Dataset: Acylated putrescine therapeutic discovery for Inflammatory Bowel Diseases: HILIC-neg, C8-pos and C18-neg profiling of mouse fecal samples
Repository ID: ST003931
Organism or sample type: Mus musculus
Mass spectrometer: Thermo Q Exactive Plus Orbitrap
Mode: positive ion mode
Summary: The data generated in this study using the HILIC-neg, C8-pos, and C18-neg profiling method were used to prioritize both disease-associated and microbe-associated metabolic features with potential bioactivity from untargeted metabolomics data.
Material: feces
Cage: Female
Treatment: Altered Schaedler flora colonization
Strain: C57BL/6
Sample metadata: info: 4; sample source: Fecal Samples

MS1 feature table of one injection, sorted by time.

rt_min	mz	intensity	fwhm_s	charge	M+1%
5.66	256.227	4.7e5	4	-	-
5.66	492.324	3.2e5	4	-	-
5.66	266.173	1.2e6	9	1	15
5.66	377.268	8.8e5	8	-	-
5.66	258.206	5.5e5	34	-	-
5.66	243.196	5.1e5	5	-	-
5.66	436.379	3.4e5	4	-	-
5.67	317.305	1.2e6	4	1	21
5.67	315.289	1.1e6	4	1	25
5.67	450.394	5.4e5	4	-	-
5.67	771.646	4.8e5	3	1	60
5.67	557.400	3.9e5	6	-	-
5.67	466.411	3.9e5	4	1	19
5.67	334.332	3.7e5	4	1	22
5.67	578.067	3.3e5	6	-	-
5.67	571.742	3.2e5	6	3	115
5.67	332.316	3.1e5	5	1	26
5.67	250.178	1.0e6	5	1	12
5.67	221.175	3.1e5	4	-	-
5.67	542.390	5.2e5	6	-	-
5.67	669.614	4.0e5	3	1	49
5.68	409.312	1.8e6	4	-	-
5.68	362.303	5.5e5	4	1	23
5.68	326.305	9.1e5	4	1	29
5.68	424.283	6.9e5	4	-	-
5.69	592.074	5.0e5	6	3	94
5.69	353.246	6.6e5	5	-	-
5.69	498.381	5.5e5	6	-	-
5.69	783.056	3.2e5	7	-	-
5.70	567.583	1.7e6	3	1	43
5.70	557.065	4.1e5	6	-	-
5.70	338.342	1.8e6	13	1	26
5.70	315.337	1.7e6	4	1	23
5.70	384.347	1.6e6	6	1	24
5.70	606.749	4.0e5	6	3	89
5.70	456.441	3.2e5	3	1	38
5.71	497.378	1.7e6	6	-	-
5.71	519.360	1.6e6	4	1	34
5.71	406.329	1.3e6	4	1	25
5.71	589.565	1.2e6	3	1	41
5.71	715.501	9.4e5	6	1	47
5.71	334.310	7.2e5	10	1	26
5.71	527.715	5.3e5	7	3	75
5.71	636.554	4.9e5	5	1	50
5.71	322.251	4.7e5	4	-	-
5.71	566.349	3.8e5	6	1	33
5.71	296.220	6.1e5	6	-	-
5.71	636.479	4.8e5	7	-	-
5.71	738.529	4.5e5	7	2	80
5.71	513.040	3.6e5	6	3	105
5.71	483.381	5.8e5	4	1	36
5.71	760.542	4.7e5	6	2	63
5.71	542.725	4.3e5	7	-	-
5.71	717.017	3.1e5	7	-	-
5.72	782.555	3.8e5	8	1	48
5.72	498.364	3.3e5	5	3	72
5.72	636.981	3.8e5	6	-	-
5.72	449.154	3.7e5	7	1	25
5.73	664.585	1.1e6	3	1	42
5.73	455.335	3.6e5	3	1	33
5.73	435.347	1.0e6	4	-	-
5.75	591.426	3.7e5	4	1	25
5.76	425.305	7.5e5	4	1	29
5.76	523.361	5.5e5	3	-	-
5.76	591.460	3.4e5	3	1	43
5.77	538.387	1.6e6	4	1	32
5.77	329.245	8.7e5	3	1	19
5.77	351.227	8.3e5	3	1	27
5.77	569.478	6.2e5	4	1	45
5.77	518.406	5.3e5	5	1	33
5.77	395.215	3.6e5	4	1	22
5.78	496.340	5.1e5	5	1	25
5.79	508.376	1.4e6	4	1	31
5.79	609.484	7.3e5	2	1	44
5.79	305.245	6.2e5	2	1	18
5.79	923.669	3.7e5	2	1	55
5.79	321.210	1.9e6	4	1	20
5.79	625.448	1.9e6	3	1	38
5.79	381.232	1.0e6	4	-	-
5.79	389.197	9.0e5	4	1	24
5.79	576.401	5.9e5	4	-	-
5.79	929.687	3.6e5	3	1	62
5.79	379.262	3.6e5	4	1	26
5.79	403.213	3.4e5	4	-	-
5.79	631.465	3.2e5	3	-	-
5.80	430.332	8.8e5	3	1	31
5.80	421.309	8.5e5	3	1	31
5.80	257.267	5.7e5	33	-	-
5.80	367.216	4.5e5	4	-	-
5.80	353.236	4.3e5	4	-	-
5.80	380.247	3.4e5	4	-	-
5.80	975.777	3.2e5	1	1	56
5.80	363.287	1.1e6	2	1	20
5.80	406.297	8.5e5	3	-	-
5.80	374.306	7.4e5	3	1	28
5.80	719.561	6.6e5	2	1	44
5.80	510.393	6.0e5	5	-	-
5.81	711.574	9.3e5	3	1	46
5.81	488.311	6.5e5	3	-	-
5.81	300.290	3.7e5	5	-	-
5.81	552.406	3.1e5	4	-	-
5.81	449.285	1.4e6	3	1	27
5.81	765.603	1.3e6	2	1	60
5.81	679.518	1.2e6	3	1	44
5.81	381.330	5.1e5	2	-	-
5.81	513.303	4.6e5	2	-	-
5.81	779.618	3.9e5	2	-	-
5.81	613.449	3.1e5	4	-	-
5.82	685.535	8.2e5	3	1	51
5.82	782.666	6.5e5	4	-	-
5.82	750.600	4.6e5	3	-	-
5.82	508.347	4.4e5	3	-	-
5.82	961.775	3.5e5	2	1	52
5.82	358.331	5.7e5	3	-	-
5.82	776.067	3.4e5	2	-	-
5.83	764.570	4.1e5	2	-	-
5.83	597.414	3.8e5	5	-	-
5.83	591.403	3.2e5	5	3	117
5.83	1037.827	1.1e6	4	1	62
5.83	606.098	4.8e5	1	-	-
5.83	444.272	4.8e5	2	-	-
5.84	612.447	1.0e6	5	-	-
5.84	447.346	9.3e5	5	-	-
5.84	597.080	7.6e5	5	-	-
5.84	460.415	7.5e5	5	-	-
5.84	316.321	7.4e5	36	-	-
5.85	468.345	1.1e6	3	-	-
5.85	417.357	1.1e6	5	-	-
5.85	739.538	6.5e5	2	-	-
5.85	381.277	1.8e6	7	-	-
5.85	392.364	5.0e5	9	-	-
5.86	250.261	1.8e6	5	-	-
5.86	385.311	1.3e6	9	-	-
5.86	344.314	1.2e6	6	-	-
5.86	269.275	9.0e5	5	-	-
5.86	763.565	6.7e5	8	-	-
5.86	803.583	5.7e5	4	-	-
5.86	768.578	9.9e5	4	-	-
5.86	668.618	6.8e5	3	-	-
5.86	561.738	4.2e5	5	-	-
5.87	384.306	7.9e5	6	-	-
5.87	707.600	1.2e6	6	-	-
5.87	818.567	8.6e5	4	-	-
5.87	725.609	5.7e5	4	-	-
5.88	611.755	5.7e5	6	-	-
5.88	314.277	4.6e5	21	-	-
5.88	363.328	3.9e5	2	-	-
5.88	770.577	1.8e6	6	1	39
5.89	300.298	9.4e5	5	-	-
5.89	576.412	5.6e5	5	3	157
5.89	815.592	1.0e6	2	-	-
5.89	745.646	9.7e5	6	-	-
5.89	789.563	7.1e5	3	-	-
5.90	708.602	6.3e5	5	-	-
5.90	562.071	4.8e5	3	-	-
5.90	547.062	5.8e5	2	-	-
5.91	350.306	1.2e6	5	-	-
5.91	399.327	6.2e5	9	-	-
5.91	421.368	1.3e6	6	-	-
5.92	368.425	1.5e6	4	1	37
5.92	741.516	1.0e6	3	-	-
5.92	561.738	5.6e5	2	-	-
5.92	457.283	1.5e6	7	-	-
5.92	508.347	7.6e5	5	-	-
5.92	466.275	5.3e5	2	-	-
5.92	525.271	5.1e5	4	-	-
5.92	782.666	4.5e5	5	-	-
5.92	615.779	3.9e5	5	-	-
5.92	227.183	3.5e5	3	-	-
5.92	756.653	1.5e6	5	1	50
5.92	449.285	1.3e6	5	-	-
5.92	765.602	1.1e6	4	1	43
5.92	363.253	7.2e5	30	-	-
5.92	601.104	4.2e5	3	-	-
5.92	595.741	3.8e5	2	-	-
5.92	642.603	3.4e5	3	-	-
5.93	742.521	6.0e5	4	-	-
5.93	430.369	3.7e5	3	-	-
5.93	767.548	3.7e5	3	2	117
5.93	755.655	3.1e5	3	-	-
5.93	665.499	6.6e5	6	-	-
5.93	601.419	4.4e5	2	3	73
5.94	385.331	3.6e5	5	-	-
5.94	511.256	7.4e5	4	-	-
5.94	517.712	4.0e5	2	-	-
5.96	407.294	1.1e6	6	-	-
5.96	513.303	5.0e5	4	1	33
5.96	406.297	3.5e5	5	-	-
5.96	711.575	8.5e5	7	1	46
5.96	594.413	4.3e5	3	-	-
5.96	666.503	3.4e5	3	-	-
5.97	464.410	5.6e5	4	1	37
5.97	432.360	5.1e5	5	-	-
5.97	450.394	4.5e5	6	-	-
5.97	586.429	4.1e5	4	3	104
5.97	571.753	3.9e5	5	-	-
5.97	492.345	3.2e5	4	-	-
5.98	813.658	3.5e5	4	1	68
5.98	601.439	3.3e5	4	-	-
5.99	455.350	1.5e6	5	1	28
5.99	625.112	3.3e5	6	-	-
5.99	572.088	3.1e5	6	-	-
6.00	616.093	4.2e5	5	3	106
6.01	625.446	3.4e5	7	3	59
6.02	461.363	3.8e5	4	1	34
6.02	407.313	3.4e5	4	-	-
6.03	772.578	4.3e5	4	1	32
6.03	351.288	3.8e5	4	1	24
6.03	433.367	3.2e5	9	-	-
6.03	596.094	4.5e5	7	3	64
6.03	630.768	3.4e5	7	3	86
6.04	771.575	9.4e5	4	-	-
6.04	279.159	6.3e5	5	1	21
6.04	595.760	4.5e5	6	1	25
6.05	422.327	1.7e6	4	1	29
6.05	449.338	8.3e5	5	1	28
6.05	429.241	5.1e5	3	1	30
6.05	610.436	3.9e5	6	-	-
6.05	566.409	4.4e5	8	-	-
6.05	626.463	4.3e5	5	-	-
6.06	610.771	3.3e5	10	-	-
6.07	425.305	7.1e5	5	1	34
6.07	367.368	5.6e5	4	1	26
6.07	581.084	5.2e5	8	3	99
6.07	319.300	3.6e5	4	1	27
6.07	408.309	8.1e5	33	1	33
6.07	566.744	4.2e5	7	-	-
6.08	551.734	3.6e5	8	-	-
6.08	552.403	1.5e6	5	1	29
6.09	510.356	3.1e5	4	-	-
6.09	796.570	3.3e5	7	2	66
6.10	552.068	3.7e5	7	-	-
6.11	486.431	6.2e5	5	1	36
6.11	537.059	3.2e5	8	3	85
6.12	511.283	9.0e5	5	1	30
6.12	350.305	7.2e5	4	1	24
6.12	695.023	4.8e5	9	2	46
6.12	570.401	3.3e5	4	-	-
6.12	635.127	4.1e5	6	3	73
6.13	381.351	3.2e5	4	1	37
6.13	402.358	4.4e5	4	1	30
6.14	694.521	5.4e5	8	-	-
6.14	388.342	5.4e5	4	1	23
6.14	620.452	4.2e5	7	3	92
6.15	393.298	8.9e5	4	1	28
6.15	583.397	4.6e5	10	1	47
6.15	605.777	3.3e5	7	3	111
6.15	578.442	3.3e5	6	1	38
6.15	635.774	3.3e5	6	3	74
6.16	465.414	4.2e5	5	-	-
6.17	376.322	3.2e5	5	1	31
6.17	485.340	1.3e6	5	1	35
6.17	682.448	3.7e5	5	1	47
6.17	446.376	1.5e6	5	-	-
6.17	464.410	1.4e6	5	-	-
6.17	445.368	5.2e5	6	-	-
6.18	324.326	4.5e5	4	1	25
6.18	591.101	3.2e5	7	3	107
6.19	296.220	7.3e5	18	-	-
6.20	321.279	3.2e5	4	1	22
6.20	415.357	1.5e6	5	1	31
6.20	395.313	1.2e6	4	1	25
6.20	578.419	6.8e5	5	1	33
6.20	373.332	5.6e5	4	1	20
6.20	630.118	4.1e5	6	-	-
6.21	441.337	7.9e5	4	1	35
6.21	437.339	7.3e5	5	1	33
6.21	472.379	5.6e5	4	1	34
6.21	305.295	3.1e5	4	-	-
6.22	615.107	4.4e5	7	3	94
6.22	629.783	3.6e5	7	1	33
6.23	600.766	4.6e5	7	3	59
6.23	425.305	3.9e5	5	1	32
6.23	571.416	3.3e5	7	-	-
6.24	395.367	8.1e5	4	1	33
6.24	585.757	3.9e5	8	-	-
6.24	447.383	9.8e5	7	1	32
6.25	600.432	4.8e5	8	1	28
6.27	629.403	4.7e5	4	1	38
6.27	586.091	4.2e5	8	-	-
6.27	556.406	3.3e5	8	3	106
6.28	417.373	1.4e6	4	1	31
6.28	354.270	8.0e5	28	1	14
6.28	571.081	4.3e5	9	1	26
6.28	439.355	1.2e6	3	1	32
6.28	306.277	9.2e5	24	1	20
6.29	285.298	9.9e5	37	-	-
6.29	425.378	6.5e5	6	1	36
6.29	399.362	6.3e5	4	-	-
6.29	434.400	4.0e5	4	1	32
6.29	326.305	1.2e6	4	1	24
6.29	329.243	1.1e6	3	1	20
6.29	266.173	9.2e5	6	1	15
6.29	323.226	8.5e5	5	1	19
6.29	256.227	4.8e5	4	1	15
6.29	355.252	4.1e5	5	1	25
6.29	407.294	3.2e5	5	-	-
6.29	309.279	1.3e6	4	1	23
6.29	607.497	8.4e5	3	1	36
6.29	391.213	8.0e5	5	-	-
6.29	383.247	5.8e5	5	-	-
6.29	278.245	4.1e5	10	1	21
6.29	405.229	3.1e5	5	-	-
6.30	654.475	4.2e5	7	3	84
6.30	432.384	4.1e5	7	-	-
6.31	629.479	5.9e5	3	-	-
6.31	724.044	5.1e5	9	2	50
6.31	597.450	3.9e5	4	-	-
6.32	625.458	4.2e5	6	-	-
6.32	639.799	4.1e5	7	3	97
6.32	343.321	1.2e6	4	1	23
6.32	444.383	8.4e5	6	-	-
6.32	352.321	5.0e5	12	1	26
6.32	360.347	4.4e5	4	1	25
6.33	723.542	5.7e5	9	1	45
6.34	625.124	4.2e5	7	-	-
6.34	376.379	3.8e5	3	1	25
6.35	362.363	1.7e6	4	1	26
6.35	663.805	3.2e5	6	-	-
6.36	580.401	5.1e5	4	1	40
6.36	525.299	3.3e5	5	1	37
6.37	334.308	7.5e5	5	1	23
6.37	465.371	5.3e5	5	1	34
6.37	595.773	3.4e5	6	3	100
6.37	610.448	3.8e5	7	3	93
6.37	649.130	3.7e5	7	3	102
6.38	411.362	3.4e5	5	1	35
6.39	415.357	5.1e5	5	1	27
6.39	449.154	4.9e5	9	-	-
6.39	634.454	4.2e5	8	3	108
6.39	620.113	3.9e5	7	-	-
6.39	805.450	3.2e5	5	1	44
6.39	581.097	3.2e5	6	3	91
6.40	703.508	3.3e5	8	1	22
6.41	488.447	1.8e6	5	1	35
6.41	619.779	4.7e5	6	1	26
6.41	566.421	3.7e5	6	-	-
6.42	605.438	4.6e5	7	-	-
6.43	810.495	6.1e5	4	-	-
6.43	585.431	5.3e5	4	1	51
6.44	396.371	7.4e5	4	-	-
6.44	613.387	5.9e5	3	1	35
6.45	688.497	4.1e5	7	-	-
6.45	664.437	5.8e5	3	1	37
6.45	590.763	4.9e5	5	-	-
6.45	467.329	3.7e5	3	1	35
6.45	811.499	3.4e5	4	-	-
6.45	703.173	3.4e5	5	1	33
6.45	605.103	4.2e5	6	-	-
6.45	879.720	3.6e5	2	1	61
6.45	536.408	3.5e5	4	-	-
6.46	688.832	4.3e5	5	-	-
6.46	674.491	3.1e5	7	-	-
6.47	934.747	9.2e5	3	1	69
6.47	571.429	3.8e5	4	2	44
6.47	788.689	1.8e6	3	1	61
6.47	474.431	4.3e5	4	1	36
6.47	774.575	3.3e5	6	2	68
6.48	393.334	4.2e5	4	-	-
6.48	659.481	5.4e5	8	3	70
6.48	436.415	4.5e5	4	1	36
6.48	590.428	4.4e5	7	2	36
6.49	573.406	1.5e6	6	-	-
6.49	446.399	1.3e6	6	1	38
6.49	766.707	5.2e5	3	1	50
6.49	575.753	4.7e5	6	3	90
6.49	718.632	4.4e5	6	-	-
6.49	683.153	3.7e5	4	-	-
6.49	593.598	3.6e5	6	1	37
6.49	759.672	6.9e5	3	1	57
6.49	753.064	6.7e5	9	1	21
6.49	561.078	4.0e5	4	3	83
6.49	723.601	1.1e6	4	1	60
6.49	644.470	4.9e5	7	-	-
6.49	732.662	4.1e5	3	1	47
6.49	538.424	3.6e5	3	-	-
6.50	396.395	1.6e6	5	1	21
6.50	496.377	8.6e5	4	1	34
6.50	621.629	7.2e5	5	1	39
6.50	574.410	5.4e5	5	-	-
6.50	673.821	5.1e5	7	3	97
6.50	507.720	4.8e5	3	-	-
6.50	645.139	4.6e5	4	-	-
6.50	422.294	4.2e5	3	-	-
6.50	411.431	3.6e5	4	-	-
6.50	268.263	3.2e5	5	-	-
6.50	383.400	3.1e5	4	-	-
6.50	303.304	5.0e5	4	-	-
6.50	683.822	3.1e5	7	-	-
6.51	282.279	3.4e5	4	-	-
6.51	752.563	9.0e5	8	1	53
6.51	644.804	7.9e5	3	-	-
6.51	630.129	6.6e5	4	-	-
6.51	668.476	5.6e5	2	1	29
6.52	427.357	7.7e5	9	-	-
6.52	659.146	6.9e5	5	-	-
6.52	778.632	3.5e5	13	-	-
6.52	453.370	4.9e5	5	-	-
6.52	725.685	3.4e5	3	-	-
6.53	615.455	6.0e5	10	-	-
